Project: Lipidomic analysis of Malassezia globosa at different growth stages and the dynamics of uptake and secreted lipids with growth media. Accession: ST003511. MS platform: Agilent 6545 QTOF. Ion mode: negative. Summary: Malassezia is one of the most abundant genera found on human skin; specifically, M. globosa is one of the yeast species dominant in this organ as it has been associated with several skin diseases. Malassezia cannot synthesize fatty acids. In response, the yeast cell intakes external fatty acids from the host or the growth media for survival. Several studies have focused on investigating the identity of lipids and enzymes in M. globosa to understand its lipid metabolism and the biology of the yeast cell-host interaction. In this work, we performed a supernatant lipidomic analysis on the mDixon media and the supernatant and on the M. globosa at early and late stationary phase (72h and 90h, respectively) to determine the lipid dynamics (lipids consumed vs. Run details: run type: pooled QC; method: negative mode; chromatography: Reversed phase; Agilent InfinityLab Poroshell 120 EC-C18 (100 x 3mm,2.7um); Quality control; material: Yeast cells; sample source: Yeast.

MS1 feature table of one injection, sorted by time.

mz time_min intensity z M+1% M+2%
186.007 22.72 2.1e3 - - -
413.309 22.72 2.0e3 - - -
1602.375 22.72 1.9e3 - - -
783.565 22.72 1.3e3 - - -
1722.215 22.72 1.2e3 - - -
315.077 22.72 1.0e3 - - -
509.317 22.72 2.1e3 1 49 -
415.309 22.72 1.9e3 - - -
371.067 22.72 1.5e3 - - -
114.006 22.72 1.2e3 - - -
202.002 22.72 1.1e3 - - -
713.622 22.73 1.5e3 1 49 -
157.013 22.73 1.4e3 - - -
261.005 22.73 1.4e3 - - -
399.294 22.73 1.2e3 - - -
187.004 22.73 3.1e3 - - -
474.316 22.73 2.3e3 1 41 -
134.895 22.73 1.9e3 - - -
500.366 22.73 1.5e3 - - -
313.218 22.74 1.7e3 - - -
242.177 22.74 1.1e3 - - -
461.329 22.74 1.7e3 1 46 -
454.291 22.74 1.3e3 - - -
412.313 22.74 1.1e3 - - -
1280.101 22.74 1.1e3 - - -
205.053 22.75 1.6e3 - - -
414.311 22.75 1.2e3 - - -
274.060 22.77 1.4e3 - - -
995.878 22.77 1.7e3 1 54 -
462.313 22.77 1.3e3 - - -
399.312 22.78 1.4e3 - - -
326.188 22.79 1.5e3 - - -
769.622 22.79 1.3e3 1 58 -
415.320 22.80 2.0e3 - - -
102.005 22.81 1.7e3 - - -
218.928 22.81 1.2e3 - - -
136.863 22.82 1.1e3 - - -
204.018 22.83 1.7e3 - - -
415.307 22.83 1.5e3 - - -
255.233 22.84 1.0e3 - - -
542.319 22.86 1.0e3 - - -
163.003 22.86 1.2e3 - - -
559.330 22.88 1.1e3 - - -
415.316 22.90 1.6e3 - - -
339.328 22.92 1.1e3 - - -
1789.388 22.93 1.7e3 1 154 -
513.328 22.93 1.4e3 - - -
189.022 22.93 1.1e3 - - -
1675.394 22.94 1.9e3 - - -
248.960 22.94 1.2e3 - - -
490.316 22.94 1.2e3 - - -
297.048 22.96 1.7e3 - - -
371.067 22.96 1.1e3 - - -
1681.390 22.97 1.2e3 - - -
559.325 22.97 1.2e3 1 48 -
517.320 22.99 1.5e3 - - -
415.307 23.00 1.5e3 - - -
240.061 23.04 1.4e3 - - -
514.326 23.05 2.5e3 - - -
1130.746 23.05 1.7e3 2 80 -
1176.781 23.05 1.0e3 - - -
313.079 23.06 2.6e3 - - -
516.324 23.08 2.0e3 - - -
501.308 23.09 1.5e3 - - -
146.012 23.11 1.0e3 - - -
530.321 23.12 1.5e3 - - -
559.324 23.13 1.1e3 - - -
415.316 23.14 1.8e3 - - -
132.867 23.14 1.7e3 - - -
485.317 23.15 3.2e3 - - -
1893.455 23.15 3.0e3 1 158 -
1892.455 23.16 1.1e3 - - -
531.318 23.19 1.9e3 - - -
248.971 23.20 1.1e3 - - -
399.294 23.24 1.1e3 - - -
461.329 23.25 1.7e3 1 45 -
118.900 23.25 1.0e3 - - -
413.309 23.25 2.4e3 - - -
1603.375 23.25 1.0e3 - - -
415.308 23.26 2.6e3 - - -
453.291 23.26 2.3e3 - - -
487.363 23.26 1.9e3 - - -
144.052 23.26 1.6e3 - - -
1676.394 23.26 1.6e3 1 128 -
412.312 23.26 1.2e3 - - -
177.001 23.26 1.1e3 - - -
191.000 23.27 2.5e3 - - -
133.010 23.27 2.0e3 - - -
275.056 23.27 1.9e3 - - -
418.326 23.27 1.9e3 - - -
224.029 23.27 1.4e3 - - -
104.021 23.27 1.3e3 - - -
260.007 23.27 1.2e3 - - -
530.468 23.27 1.2e3 - - -
659.401 23.27 2.3e3 - - -
509.318 23.27 1.7e3 - - -
205.053 23.27 1.6e3 - - -
203.017 23.27 1.3e3 - - -
202.019 23.27 1.2e3 - - -
202.002 23.27 1.2e3 - - -
